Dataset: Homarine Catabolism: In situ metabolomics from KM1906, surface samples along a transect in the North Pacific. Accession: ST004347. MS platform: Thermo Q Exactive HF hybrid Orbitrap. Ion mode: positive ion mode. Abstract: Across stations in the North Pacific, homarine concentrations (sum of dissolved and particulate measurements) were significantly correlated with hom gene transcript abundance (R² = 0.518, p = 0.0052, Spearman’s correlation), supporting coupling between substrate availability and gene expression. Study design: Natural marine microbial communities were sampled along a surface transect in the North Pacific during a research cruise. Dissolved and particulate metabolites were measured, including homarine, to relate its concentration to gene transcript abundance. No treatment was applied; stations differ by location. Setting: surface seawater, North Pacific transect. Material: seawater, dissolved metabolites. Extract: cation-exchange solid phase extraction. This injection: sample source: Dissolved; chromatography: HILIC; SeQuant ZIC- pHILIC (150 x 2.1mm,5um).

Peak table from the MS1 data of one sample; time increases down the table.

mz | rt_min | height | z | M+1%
99.081 | 1.81 | 3.3e4 | - | -
188.165 | 1.81 | 2.5e4 | - | -
381.348 | 1.82 | 8.1e4 | - | -
208.133 | 1.82 | 5.7e4 | - | -
221.074 | 1.82 | 5.6e4 | - | -
93.070 | 1.82 | 5.4e4 | - | -
242.223 | 1.82 | 5.3e4 | - | -
286.213 | 1.82 | 4.9e4 | - | -
229.144 | 1.82 | 4.7e4 | - | -
148.112 | 1.82 | 3.7e4 | - | -
192.102 | 1.82 | 3.0e4 | - | -
135.096 | 1.84 | 7.9e4 | - | -
215.176 | 1.84 | 6.8e4 | - | -
165.091 | 1.84 | 6.7e4 | - | -
194.139 | 1.84 | 6.5e4 | - | -
213.113 | 1.84 | 6.0e4 | - | -
183.522 | 1.84 | 5.2e4 | - | -
184.821 | 1.84 | 5.0e4 | - | -
147.081 | 1.84 | 4.1e4 | - | -
201.160 | 1.84 | 3.9e4 | - | -
124.112 | 1.84 | 3.7e4 | - | -
175.133 | 1.84 | 3.5e4 | - | -
179.118 | 1.84 | 3.2e4 | - | -
171.102 | 1.86 | 9.3e4 | - | -
121.101 | 1.86 | 8.8e4 | - | -
151.112 | 1.86 | 7.9e4 | - | -
136.076 | 1.86 | 6.3e4 | - | -
290.196 | 1.86 | 6.2e4 | - | -
166.123 | 1.86 | 5.5e4 | - | -
160.133 | 1.86 | 5.0e4 | - | -
172.076 | 1.86 | 5.0e4 | - | -
262.144 | 1.86 | 4.6e4 | - | -
432.281 | 1.86 | 4.0e4 | - | -
107.967 | 1.86 | 3.4e4 | - | -
151.076 | 1.86 | 3.1e4 | - | -
236.128 | 1.86 | 2.9e4 | - | -
335.979 | 1.86 | 2.8e4 | - | -
353.936 | 1.86 | 2.5e4 | - | -
223.154 | 1.87 | 9.3e4 | - | -
139.076 | 1.87 | 8.8e4 | - | -
158.097 | 1.87 | 7.5e4 | - | -
331.215 | 1.87 | 7.3e4 | - | -
226.200 | 1.87 | 7.3e4 | - | -
189.114 | 1.87 | 6.7e4 | - | -
348.249 | 1.87 | 5.2e4 | - | -
292.236 | 1.87 | 5.0e4 | - | -
103.076 | 1.87 | 4.2e4 | - | -
342.107 | 1.87 | 4.0e4 | - | -
183.149 | 1.87 | 4.0e4 | - | -
336.326 | 1.87 | 3.6e4 | - | -
111.067 | 1.87 | 2.9e4 | - | -
162.091 | 1.89 | 8.2e4 | - | -
195.092 | 1.89 | 4.9e4 | - | -
244.264 | 1.89 | 4.6e4 | - | -
133.084 | 1.89 | 3.4e4 | - | -
243.207 | 1.89 | 2.9e4 | - | -
84.081 | 1.89 | 2.6e4 | - | -
62.983 | 1.90 | 7.7e4 | - | -
302.185 | 1.90 | 4.8e4 | - | -
127.076 | 1.90 | 4.7e4 | - | -
105.045 | 1.90 | 3.7e4 | - | -
332.186 | 1.90 | 2.6e4 | - | -
149.133 | 1.90 | 2.2e4 | - | -
281.175 | 1.92 | 3.4e4 | - | -
84.058 | 1.92 | 3.2e4 | - | -
71.069 | 1.92 | 3.2e4 | - | -
114.105 | 1.92 | 2.9e4 | - | -
199.054 | 1.92 | 2.2e4 | - | -
116.071 | 1.93 | 6.9e4 | - | -
144.081 | 1.93 | 6.3e4 | - | -
125.036 | 1.93 | 6.1e4 | - | -
182.060 | 1.93 | 5.1e4 | - | -
133.086 | 1.93 | 4.7e4 | - | -
144.928 | 1.93 | 3.0e4 | - | -
210.113 | 1.93 | 2.7e4 | - | -
158.060 | 1.93 | 2.4e4 | - | -
134.097 | 1.93 | 2.1e4 | - | -
345.169 | 1.95 | 7.3e4 | - | -
121.029 | 1.95 | 6.2e4 | - | -
152.107 | 1.95 | 5.6e4 | - | -
156.081 | 1.95 | 4.3e4 | - | -
298.157 | 1.95 | 4.3e4 | - | -
346.174 | 1.95 | 4.0e4 | - | -
111.056 | 1.95 | 2.8e4 | - | -
232.191 | 1.95 | 2.5e4 | - | -
173.129 | 1.95 | 2.0e4 | - | -
283.175 | 1.96 | 6.5e4 | - | -
199.144 | 1.96 | 4.7e4 | - | -
187.133 | 1.96 | 2.6e4 | - | -
312.041 | 1.96 | 2.6e4 | - | -
224.186 | 1.98 | 8.5e4 | - | -
168.066 | 1.98 | 5.3e4 | - | -
209.139 | 1.98 | 4.9e4 | - | -
225.110 | 1.98 | 4.5e4 | - | -
298.202 | 1.98 | 3.2e4 | - | -
250.052 | 1.98 | 2.8e4 | - | -
140.144 | 1.98 | 2.3e4 | - | -
71.050 | 1.98 | 2.3e4 | - | -
148.076 | 1.99 | 9.1e4 | - | -
192.066 | 1.99 | 7.7e4 | - | -
